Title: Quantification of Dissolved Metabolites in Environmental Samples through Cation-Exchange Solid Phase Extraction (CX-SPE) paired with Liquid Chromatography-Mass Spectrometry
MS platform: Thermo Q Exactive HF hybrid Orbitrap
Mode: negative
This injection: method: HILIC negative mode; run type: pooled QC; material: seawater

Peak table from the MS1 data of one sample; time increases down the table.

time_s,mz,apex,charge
3,61.996,9.9e4,-
8,96.008,3.3e5,-
8,72.992,3.1e5,-
8,111.019,2.8e5,-
8,72.008,2.6e5,-
8,100.925,2.6e5,-
8,71.013,2.5e5,-
8,63.991,2.4e5,-
8,82.953,2.3e5,-
8,74.024,2.3e5,-
8,125.035,1.9e5,-
8,112.039,1.7e5,-
8,128.034,1.6e5,-
8,126.030,1.6e5,-
8,129.019,1.6e5,-
8,109.015,1.6e5,-
8,128.009,1.5e5,-
8,102.019,1.5e5,-
8,68.024,1.5e5,-
8,89.023,1.5e5,-
8,96.019,1.5e5,-
8,138.030,1.5e5,-
8,127.014,1.3e5,-
8,138.019,1.3e5,-
8,129.055,1.2e5,-
8,101.035,1.2e5,-
8,99.008,1.2e5,-
8,115.039,1.2e5,-
8,101.023,1.2e5,-
8,115.014,1.1e5,-
8,140.046,9.7e4,-
8,123.030,8.6e4,-
8,122.024,8.3e4,-
8,129.030,7.8e4,-
8,112.003,7.7e4,-
8,125.024,7.1e4,-
8,126.019,6.9e4,-
8,143.071,6.6e4,-
8,113.024,6.5e4,-
8,124.040,6.3e4,-
8,172.007,5.8e4,-
8,127.039,5.5e4,-
9,99.055,2.8e5,-
9,195.906,2.5e5,-
9,85.040,2.5e5,-
9,272.884,2.4e5,-
9,100.985,3.0e5,-
9,212.131,1.7e5,-
9,212.017,1.5e5,-
9,82.960,8.1e4,-
9,135.035,6.9e4,-
9,61.027,6.5e4,-
9,64.000,6.2e4,-
9,116.959,5.2e4,-
9,126.904,4.5e4,-
10,116.024,3.1e5,-
10,135.067,2.6e5,-
10,121.040,2.4e5,-
10,61.115,2.4e5,-
10,173.046,2.0e5,-
10,185.083,2.0e5,-
10,113.035,2.0e5,-
10,187.062,1.9e5,-
10,160.051,1.9e5,-
10,190.073,1.8e5,-
10,135.056,1.7e5,-
10,200.094,1.7e5,-
10,148.062,1.7e5,-
10,161.046,1.6e5,-
10,201.078,1.5e5,-
10,174.067,1.4e5,-
10,164.082,1.4e5,-
10,164.046,1.3e5,-
10,120.019,1.3e5,-
10,133.059,1.2e5,-
10,212.875,1.1e5,-
10,203.094,1.1e5,-
10,107.037,1.1e5,-
10,199.074,1.0e5,-
10,176.057,1.0e5,-
10,211.280,1.0e5,-
10,237.090,9.5e4,-
10,230.105,9.5e4,-
10,205.073,8.4e4,-
10,227.105,8.2e4,-
10,117.045,8.1e4,-
10,178.062,8.1e4,-
10,149.083,8.0e4,-
10,193.073,7.6e4,-
10,223.074,6.4e4,-
10,180.078,6.3e4,-
10,199.062,6.3e4,-
10,159.031,6.1e4,-
10,178.073,6.1e4,-
10,187.081,6.1e4,-
10,157.012,5.5e4,-
10,66.017,5.4e4,-
10,135.019,5.3e4,-
10,131.044,5.0e4,-
10,181.073,4.5e4,-
10,253.086,4.0e4,-
10,179.093,3.9e4,-
13,107.024,2.8e5,-
13,191.057,8.9e4,-
13,229.084,8.7e4,-
13,211.074,8.3e4,-
13,137.046,7.3e4,-
13,158.035,7.0e4,-
13,197.083,5.4e4,-
13,232.084,5.3e4,-
13,218.068,4.6e4,-
13,220.084,4.3e4,-
13,203.057,4.2e4,-
13,266.117,4.2e4,-
13,103.029,4.2e4,-
13,226.074,4.1e4,-
13,149.071,4.0e4,-
13,134.072,2.0e5,-
13,143.035,1.0e5,-
13,167.053,9.6e4,-
14,172.062,3.3e5,1
14,189.078,3.3e5,-
14,173.083,3.2e5,-
14,144.056,3.1e5,-
14,89.013,3.1e5,-
14,162.067,3.0e5,-
14,146.072,3.0e5,-
14,198.078,2.9e5,-
14,138.067,2.8e5,-
14,162.078,2.4e5,-
14,123.067,2.2e5,-
14,133.040,2.1e5,-
14,202.073,2.1e5,-
14,161.083,2.0e5,-
14,210.079,1.9e5,-
14,119.061,1.9e5,-
14,146.035,1.9e5,-
14,216.089,1.8e5,-
14,156.056,1.8e5,-
14,160.062,1.7e5,-
14,174.078,1.6e5,-
14,184.062,1.6e5,-
14,142.040,1.5e5,-
14,119.024,1.5e5,-
14,228.089,1.5e5,-
14,183.067,1.4e5,-
14,196.063,1.3e5,-
14,158.072,1.3e5,-
14,188.094,1.3e5,-
14,158.047,1.3e5,-
14,169.052,1.3e5,-
14,204.089,1.2e5,-
14,115.029,1.2e5,-
14,135.030,1.2e5,-
14,188.057,1.1e5,-
14,201.089,1.0e5,-
14,155.036,1.0e5,-
14,176.083,1.0e5,-
14,187.074,9.9e4,-
14,147.031,9.7e4,-
14,146.046,8.3e4,-
14,122.071,8.2e4,-
14,200.058,8.2e4,-
14,215.094,7.7e4,-
14,182.047,6.9e4,-
14,147.056,6.7e4,-
14,189.089,6.2e4,-
14,187.098,6.1e4,-
14,257.116,5.5e4,-
14,129.045,5.4e4,-
14,251.106,5.3e4,-
14,240.089,5.2e4,-
14,119.035,5.2e4,-
14,176.094,5.0e4,-
14,252.101,5.0e4,-
14,195.067,4.2e4,-
14,93.028,4.1e4,-
15,122.967,1.9e5,-
16,152.046,1.0e5,-
16,218.105,5.7e4,-
16,242.105,5.6e4,-
16,148.070,4.8e4,-
16,217.084,4.5e4,-
16,117.055,4.4e4,-
17,225.090,1.8e5,-
17,165.078,1.1e5,-
17,239.106,9.7e4,-
17,144.975,6.2e4,-
17,97.003,5.3e4,-
17,119.048,4.6e4,-
17,227.693,4.2e4,-
18,94.029,1.3e5,-
18,215.105,5.6e4,-
19,92.032,7.4e4,-
20,188.939,1.1e5,-
21,96.976,3.2e5,-
21,104.024,1.0e5,-
21,141.066,4.6e4,-
21,93.018,4.4e4,-
21,265.158,4.4e4,-
23,257.240,4.0e4,-
24,146.055,6.6e4,-
25,101.060,1.6e5,-
25,61.027,6.1e4,-
25,137.071,4.1e4,-
26,110.024,1.3e5,-
26,109.051,8.5e4,-
26,166.957,7.8e4,-
27,167.053,1.2e5,-
27,227.683,4.6e4,-
27,248.080,4.1e4,-
28,145.983,4.8e4,-
29,228.932,5.8e4,-
29,61.004,5.5e4,-
29,117.091,4.7e4,-
30,191.094,9.8e4,-
30,93.045,5.3e4,-
30,251.106,4.9e4,-
30,420.171,4.2e4,-
30,114.055,4.0e4,-
31,119.946,4.1e4,-
31,227.678,4.1e4,-
31,96.044,4.0e4,-
32,162.960,8.7e4,-
32,61.017,6.4e4,-
33,72.008,1.5e5,-
34,312.173,5.7e4,-
35,227.672,3.9e4,-
37,123.901,8.5e4,-
38,205.051,3.8e4,-
40,61.027,6.0e4,-
41,61.027,5.5e4,-
46,61.002,1.3e5,-
46,227.659,4.3e4,-
47,126.904,4.0e4,-
48,252.101,4.5e4,-
49,257.240,4.2e4,-
49,382.208,3.8e4,-
50,61.017,6.8e4,-
50,101.060,1.5e5,-
50,157.086,4.2e4,-
51,108.056,2.9e5,-
51,108.019,2.7e5,-
51,69.008,1.7e5,-
51,76.987,1.6e5,-
51,125.035,1.5e5,-
51,94.040,1.2e5,-
51,79.029,1.1e5,-
51,147.031,9.7e4,-
51,146.046,8.8e4,-
51,135.031,8.6e4,-
51,212.135,6.9e4,-
51,257.116,6.1e4,-
51,164.057,5.8e4,-
51,170.101,5.5e4,-
51,182.047,5.5e4,-
51,177.042,5.0e4,-
51,96.045,4.9e4,-
51,93.028,4.9e4,-
51,122.054,4.8e4,-
51,115.014,4.5e4,-
51,214.110,4.3e4,-
51,180.078,4.2e4,-
51,147.019,4.2e4,-
51,116.035,4.0e4,-
51,96.019,3.9e4,-
52,196.065,8.9e4,-
52,93.020,5.0e4,-
54,227.652,4.7e4,-
54,222.970,4.5e4,-
55,61.027,7.0e4,-
55,173.957,4.4e4,-
57,61.010,4.6e4,-
58,156.066,6.3e4,-
58,421.170,4.6e4,-
59,119.036,4.3e4,-
61,127.076,5.1e4,-
61,96.044,4.5e4,-
61,227.058,4.4e4,-
61,110.939,3.8e4,-
62,227.646,4.2e4,-
63,172.051,4.4e4,-
63,179.093,4.0e4,-
64,61.017,1.6e5,-
64,167.053,1.1e5,-
64,109.051,7.9e4,-
64,188.057,7.3e4,-
64,238.128,6.6e4,-
64,185.046,6.1e4,-
64,172.070,4.9e4,-
65,149.071,3.8e4,-
67,337.907,1.1e5,-
67,94.004,5.2e4,-
67,99.925,3.9e4,-
67,177.078,2.9e5,-
67,104.024,1.2e5,-
67,151.062,8.2e4,-
67,76.003,6.2e4,-
67,162.030,5.5e4,-
67,132.020,5.0e4,-
67,66.017,5.0e4,-
67,122.024,4.4e4,-
67,164.057,4.2e4,-
67,112.051,4.0e4,-
68,197.083,5.3e4,-
68,61.010,4.3e4,-
68,223.074,4.1e4,-
69,178.054,5.8e4,-
69,419.187,4.2e4,-
70,272.019,1.8e5,-
70,167.053,1.3e5,-
70,184.109,6.8e4,-
70,134.864,6.3e4,-
70,61.027,5.7e4,-
70,232.925,4.1e4,-
70,292.193,4.0e4,-
71,140.071,5.6e4,-
74,198.954,3.9e4,-
75,312.012,8.6e4,-
78,61.004,4.3e4,-
79,215.105,5.9e4,-
79,227.633,4.4e4,-
79,112.051,4.2e4,-
79,164.057,4.1e4,-
79,251.105,4.1e4,-
79,139.062,4.1e4,-
79,96.019,4.0e4,-
79,187.081,4.0e4,-
79,189.089,3.9e4,-
80,123.067,1.4e5,-
80,215.093,4.0e4,-
80,235.954,4.0e4,-
81,265.149,1.4e5,-
82,297.154,1.1e5,-
82,379.069,7.4e4,-
83,165.041,9.9e4,-
83,256.022,9.1e4,-
83,236.032,6.0e4,-
83,334.182,6.0e4,-
83,215.010,5.1e4,-
83,169.834,4.8e4,-
84,208.935,8.0e4,-
84,393.082,5.2e4,-
85,252.088,3.0e5,1
85,251.097,2.2e5,1
85,421.113,2.1e5,1
85,208.098,5.2e4,-
85,247.138,1.4e5,-
85,239.129,1.3e5,-
85,168.989,1.2e5,-
85,149.027,1.2e5,-
85,351.037,8.6e4,-
85,225.052,7.3e4,-
85,212.979,6.0e4,-
85,208.147,4.8e4,-
85,327.125,4.6e4,-
86,209.155,3.1e5,1
86,224.057,2.9e5,1
86,195.139,9.3e4,-
86,221.155,7.4e4,-
86,223.134,6.6e4,-
86,169.062,5.5e4,-
86,249.114,5.5e4,-
87,207.139,1.3e5,-
87,298.073,6.9e4,-
87,254.149,6.9e4,-
87,261.078,6.8e4,-
87,272.061,6.0e4,-
87,255.070,5.7e4,-
87,236.106,4.7e4,-
87,248.080,4.5e4,-
87,287.166,4.2e4,-
88,255.026,2.8e5,-
88,281.119,1.6e5,-
88,247.098,1.5e5,-
88,269.140,1.5e5,-
88,287.130,1.2e5,-
88,299.130,9.7e4,-
88,229.018,9.2e4,-
88,171.102,8.4e4,-
88,249.150,7.7e4,-
88,285.150,7.0e4,-
88,225.150,6.6e4,-
88,208.000,5.9e4,-
88,197.155,5.2e4,-
88,331.066,4.7e4,-
88,343.065,4.3e4,-
89,278.119,3.1e5,-
89,185.154,3.1e5,-
89,237.093,1.8e5,-
89,277.145,1.7e5,-
89,193.087,1.4e5,-
89,226.995,1.3e5,-
89,271.135,1.0e5,-
89,315.071,9.9e4,-
89,191.046,8.5e4,-
89,281.083,7.1e4,-
89,295.099,7.0e4,-
89,283.135,6.8e4,-
89,329.141,6.2e4,-
